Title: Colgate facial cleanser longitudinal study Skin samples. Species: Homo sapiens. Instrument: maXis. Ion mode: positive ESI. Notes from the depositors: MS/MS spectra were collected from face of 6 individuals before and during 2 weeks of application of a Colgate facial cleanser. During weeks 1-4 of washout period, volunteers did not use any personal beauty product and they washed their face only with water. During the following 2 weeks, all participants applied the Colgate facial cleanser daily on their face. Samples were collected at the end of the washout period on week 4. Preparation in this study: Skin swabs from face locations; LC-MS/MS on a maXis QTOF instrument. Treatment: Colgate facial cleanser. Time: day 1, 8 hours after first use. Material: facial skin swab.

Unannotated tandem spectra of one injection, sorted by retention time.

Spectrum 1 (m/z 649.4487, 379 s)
dominant [over 50%]: [184.074,649.447]
intermediate [10 to 50%]: [133.086]
minor [up to 10%]: [85.103,87.042,121.066,127.144,151.073,167.102,175.111,177.112,195.125,199.076,201.140,217.120,221.141,237.131,241.050,249.133,291.229,295.227,333.199,335.257,337.113,373.223,381.252,403.280,407.200,453.335,459.324,460.315,479.275,539.274,628.427,647.396,647.457]

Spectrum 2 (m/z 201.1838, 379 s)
dominant [over 50%]: [201.183]
intermediate [10 to 50%]: [103.074]
minor [up to 10%]: [147.068,158.962,159.135,183.173]

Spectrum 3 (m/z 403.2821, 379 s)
dominant [over 50%]: [403.282]
intermediate [10 to 50%]: [187.025,215.017,271.080]
minor [up to 10%]: [106.068,141.017,149.090,163.153,164.084,169.010,170.012,183.134,189.026,189.169,192.110,197.002,197.087,216.024,232.139,233.026,243.084,251.210,272.091,273.166,277.212,285.167,292.203,300.151,307.258,323.269,345.149,365.135,365.311,385.271,387.270,401.301]

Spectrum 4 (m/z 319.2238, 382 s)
dominant [over 50%]: [319.223]
intermediate [10 to 50%]: [317.209]
minor [up to 10%]: [97.100,151.096,151.151,217.153,221.250,232.168,237.121,243.065,259.156,275.198,279.184,282.722,299.167]

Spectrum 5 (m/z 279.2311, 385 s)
dominant [over 50%]: [279.235]
intermediate [10 to 50%]: [81.065,93.069,135.118,137.092,137.128,149.020,163.151,175.147,205.096,262.224,263.193]
minor [up to 10%]: [123.112,153.130,165.127,173.048,173.131,183.134,184.140,196.140,205.076,219.174,232.191,233.131,233.221,243.217,246.077,261.180,263.163,264.121]

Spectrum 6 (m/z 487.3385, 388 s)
dominant [over 50%]: [487.336]
intermediate [10 to 50%]: [301.217,485.322]
minor [up to 10%]: [89.058,121.066,123.118,133.105,135.114,155.138,161.130,165.126,187.104,195.102,217.142,233.078,235.140,261.146,265.146,266.158,283.223,295.233,296.165,297.233,304.192,307.265,329.241,333.184,371.256,387.296,389.312,407.287,445.259,469.330,470.344,471.308,485.269]

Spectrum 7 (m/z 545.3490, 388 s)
dominant [over 50%]: [545.342]
intermediate [10 to 50%]: [89.058,99.048,119.088,131.084,136.119,147.114,189.109,191.063,203.143,209.152,217.199,225.110,238.111,249.209,290.165,333.168,337.241,340.248,395.263,441.355,527.366,543.359]
minor [up to 10%]: [91.053,123.114,170.132,189.161,207.137,221.114,237.144,247.114,258.200,267.155,335.219,336.221,361.191]

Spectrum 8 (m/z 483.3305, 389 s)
dominant [over 50%]: [83.049,133.083,133.098,139.106,163.111,165.093,267.153,289.179,293.167,293.207,295.230,308.148,379.190,465.351,467.311,481.325]
intermediate [10 to 50%]: [81.032,107.089,147.123,177.117,183.206,191.102,203.096,217.193,223.165,239.148,291.181,297.136,343.281,347.253,348.290,369.235,385.289,447.309,463.336,481.368]

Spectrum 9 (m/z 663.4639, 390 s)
dominant [over 50%]: [663.464]
intermediate [10 to 50%]: [167.105]
minor [up to 10%]: [96.085,99.040,107.011,121.102,123.083,173.093,178.169,184.086,201.156,203.175,221.091,227.153,248.166,253.195,269.169,285.187,292.156,309.172,323.221,341.260,363.239,364.256,365.224,369.231,375.227,560.311,585.269,627.428,644.336,646.445,647.446,660.515,661.390,661.439]

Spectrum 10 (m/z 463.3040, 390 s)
dominant [over 50%]: [461.285,463.300]
intermediate [10 to 50%]: [124.080,127.144,129.093,133.084,135.126,145.102,173.129,177.120,193.074,193.119,197.126,201.169,207.099,213.115,233.089,254.144,268.192,271.276,289.162,307.189,309.172,347.170,410.311,445.318,446.339,447.300,460.330]
minor [up to 10%]: [89.059,111.080,159.118,189.124,396.058,430.297,461.365]

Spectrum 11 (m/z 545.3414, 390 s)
dominant [over 50%]: [543.332,545.334]
intermediate [10 to 50%]: [99.081,109.022,111.080,125.092,135.114,140.118,145.111,179.102,191.183,193.124,199.163,207.104,209.132,211.205,227.123,233.121,249.041,275.199,298.186,343.221,345.279,346.208,351.193,354.116,379.276,435.276,446.292,447.272,499.333,511.320,525.347,529.334,529.384,541.853]

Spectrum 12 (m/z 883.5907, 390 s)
dominant [over 50%]: [883.593]
minor [up to 10%]: [123.043,150.099,171.119,177.120,187.119,197.118,203.124,207.060,253.140,253.199,275.211,277.144,277.191,319.129,329.215,349.247,401.196,415.163,423.309,432.255,437.286,443.267,455.258,545.334,580.321,630.431,726.323,753.494,833.562,866.480,867.523,869.531,879.459,879.630,881.545]

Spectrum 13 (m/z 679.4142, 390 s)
dominant [over 50%]: [679.412]
intermediate [10 to 50%]: [95.048,99.006,119.087,139.108,178.103,185.133,189.165,209.113,227.128,228.130,243.124,269.208,321.218,337.099,363.256,364.277,365.139,367.168,381.160,425.332,451.316,455.325,471.353,476.359,487.337,489.352,521.354,528.431,653.403,659.458,660.438,665.466,677.314,677.396,677.441]

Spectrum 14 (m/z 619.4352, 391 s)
dominant [over 50%]: [619.438]
minor [up to 10%]: [113.025,117.088,126.097,149.097,151.075,163.076,163.110,171.099,177.118,204.984,206.133,208.105,219.135,223.929,225.163,233.147,245.141,255.200,261.183,263.141,281.212,295.177,306.285,307.150,320.219,337.249,354.941,413.306,428.247,435.321,603.391,616.374,616.417,617.366,617.400]

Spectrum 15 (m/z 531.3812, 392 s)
dominant [over 50%]: [531.385]
intermediate [10 to 50%]: [529.348]
minor [up to 10%]: [109.104,110.105,113.130,115.053,123.120,133.088,173.127,177.120,188.152,191.105,195.136,197.126,203.139,209.091,213.114,229.169,231.174,232.128,237.100,267.159,301.220,307.194,316.290,325.241,325.285,341.294,390.325,391.300,435.314,452.327,456.306,496.376,497.383,528.286]

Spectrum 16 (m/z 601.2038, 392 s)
dominant [over 50%]: [601.203]
intermediate [10 to 50%]: [233.077]
minor [up to 10%]: [101.057,117.090,118.079,137.131,156.105,175.116,177.114,178.116,234.112,244.136,261.110,265.160,295.225,318.169,331.230,359.241,363.248,381.094,382.097,413.230,413.310,421.123,435.317,479.165,486.294,581.415,582.370,582.406,587.364,598.416,598.460,599.349,599.414,599.491]

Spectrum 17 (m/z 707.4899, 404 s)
dominant [over 50%]: [707.494]
intermediate [10 to 50%]: [184.071,227.128,705.447]
minor [up to 10%]: [111.081,151.112,165.129,171.092,189.114,225.148,235.135,245.139,275.200,276.202,291.165,291.196,295.127,335.160,355.285,369.222,393.325,405.263,415.231,440.300,501.316,519.331,520.331,524.277,551.338,606.355,669.489,688.519,689.431,690.445,691.399,704.454]

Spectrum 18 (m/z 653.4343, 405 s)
dominant [over 50%]: [653.436]
intermediate [10 to 50%]: [313.217,325.197,355.284,635.409,651.411]
minor [up to 10%]: [95.084,146.105,161.133,184.070,189.127,199.148,203.185,207.078,265.171,291.152,293.208,295.138,305.204,307.184,323.226,337.100,341.179,351.169,353.217,399.250,416.305,449.309,466.298,467.305,483.360,493.321,557.384,603.411,634.383,637.409]

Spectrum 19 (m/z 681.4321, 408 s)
dominant [over 50%]: [681.431]
minor [up to 10%]: [159.127,167.104,183.118,184.067,193.083,203.180,207.138,223.210,227.093,227.129,249.151,255.213,265.194,279.233,291.149,303.156,341.263,345.166,359.200,361.236,424.235,435.325,437.330,445.239,475.368,479.337,493.332,494.326,621.456,663.408,665.420,666.433,678.422,678.480,679.430]

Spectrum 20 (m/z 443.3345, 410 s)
dominant [over 50%]: [443.335]
minor [up to 10%]: [99.046,107.085,161.132,177.020,182.104,184.073,189.112,193.089,213.127,220.172,229.155,231.104,233.073,234.129,255.012,255.171,259.236,272.248,275.199,277.046,315.099,315.218,316.225,326.253,335.218,359.284,362.270,365.316,384.343,389.174,405.353,423.327,424.365,425.331,441.369]

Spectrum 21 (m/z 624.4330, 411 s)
dominant [over 50%]: [622.029]
intermediate [10 to 50%]: [99.081,197.127,209.153,215.146,227.131,229.161,241.167,265.150,267.160,281.188,323.244,435.319,540.012,621.381,621.442,624.428]
minor [up to 10%]: [189.965,213.099,216.148,225.165,227.180,284.187,288.927,295.203,309.128,337.186,352.939,373.960,393.973,399.365,434.256,440.346,441.328,451.336,489.339]

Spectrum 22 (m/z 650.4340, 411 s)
dominant [over 50%]: [184.071,650.428]
intermediate [10 to 50%]: [99.048,208.062,337.104,483.354,647.430,648.401]
minor [up to 10%]: [97.090,118.083,123.115,137.131,155.104,155.149,185.097,189.165,190.139,227.127,231.102,241.143,251.132,334.190,340.108,347.253,349.201,355.275,386.223,391.292,393.231,424.317,437.326,468.402,477.360,599.420,617.456,648.444]

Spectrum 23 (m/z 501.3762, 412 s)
dominant [over 50%]: [499.377,501.376]
minor [up to 10%]: [121.102,157.096,158.107,166.061,176.003,185.078,189.170,191.182,195.132,215.143,231.096,250.188,255.167,258.160,261.121,274.050,299.252,305.155,309.220,311.255,323.264,327.273,335.206,348.213,367.159,395.343,420.282,440.255,443.342,464.306,469.335,485.333,498.349,499.302]

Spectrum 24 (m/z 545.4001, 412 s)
dominant [over 50%]: [545.399]
intermediate [10 to 50%]: [227.129]
minor [up to 10%]: [111.080,167.113,179.110,183.111,185.128,191.178,195.120,197.120,205.083,207.059,211.135,221.139,223.085,243.168,245.134,249.188,255.215,260.162,265.137,269.191,271.210,289.145,305.211,309.157,329.210,337.089,373.237,383.257,433.258,498.449,525.334,543.329,543.355,543.391]

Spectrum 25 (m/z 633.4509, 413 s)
dominant [over 50%]: [633.447]
intermediate [10 to 50%]: [631.412]
minor [up to 10%]: [107.083,109.100,123.038,127.117,167.084,169.090,173.131,185.093,205.124,209.136,224.149,231.172,235.167,239.238,253.188,277.154,279.198,285.211,290.181,305.208,317.168,323.285,325.212,337.101,338.231,355.240,365.133,422.322,444.307,447.288,563.322,615.434,617.389,631.356]

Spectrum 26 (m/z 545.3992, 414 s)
dominant [over 50%]: [545.401]
minor [up to 10%]: [97.100,101.063,107.085,126.068,135.112,161.131,173.097,173.134,177.048,195.101,217.122,223.123,229.079,251.068,252.119,259.064,259.198,293.210,299.198,304.147,317.213,327.263,328.238,337.110,354.239,406.266,446.341,483.364,484.351,526.362,528.203,529.394,543.329,543.368,543.417]

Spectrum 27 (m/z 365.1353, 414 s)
dominant [over 50%]: [365.134]
intermediate [10 to 50%]: [179.099,363.216]
minor [up to 10%]: [95.083,123.117,149.095,161.127,175.144,178.131,191.175,201.160,220.160,242.033,292.181,313.249,345.300,347.325,349.198,349.294,361.152,363.282]

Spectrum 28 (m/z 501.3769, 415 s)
dominant [over 50%]: [501.375]
intermediate [10 to 50%]: [499.372]
minor [up to 10%]: [83.051,95.052,95.078,125.092,127.082,163.147,165.083,165.130,173.115,174.134,177.088,184.070,193.165,207.138,227.126,228.181,235.128,241.199,305.184,306.040,308.177,315.270,316.185,351.315,371.290,375.229,387.249,407.286,455.322,466.379,471.223,483.354,485.364,499.302]

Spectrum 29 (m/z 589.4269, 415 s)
dominant [over 50%]: [589.426]
intermediate [10 to 50%]: [587.395]
minor [up to 10%]: [101.063,118.090,121.066,125.095,183.134,186.141,201.162,207.184,209.119,227.124,242.300,260.163,281.193,281.271,285.214,287.249,293.223,295.184,305.135,317.177,319.227,355.169,384.203,400.286,427.222,427.359,457.376,469.320,553.370,571.365,575.354,586.370,586.491,587.357]

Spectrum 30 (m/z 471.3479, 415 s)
dominant [over 50%]: [81.070,93.069,129.060,163.150,173.143,177.163,185.138,189.104,190.053,243.176,323.319,335.238,345.252,349.283,374.220,453.332,455.361,469.318]
intermediate [10 to 50%]: [135.111,141.087,153.128,176.077,179.143,192.108,193.084,197.134,211.148,229.168,247.238,277.210,309.195,315.180,324.258,346.147,360.309,433.250]
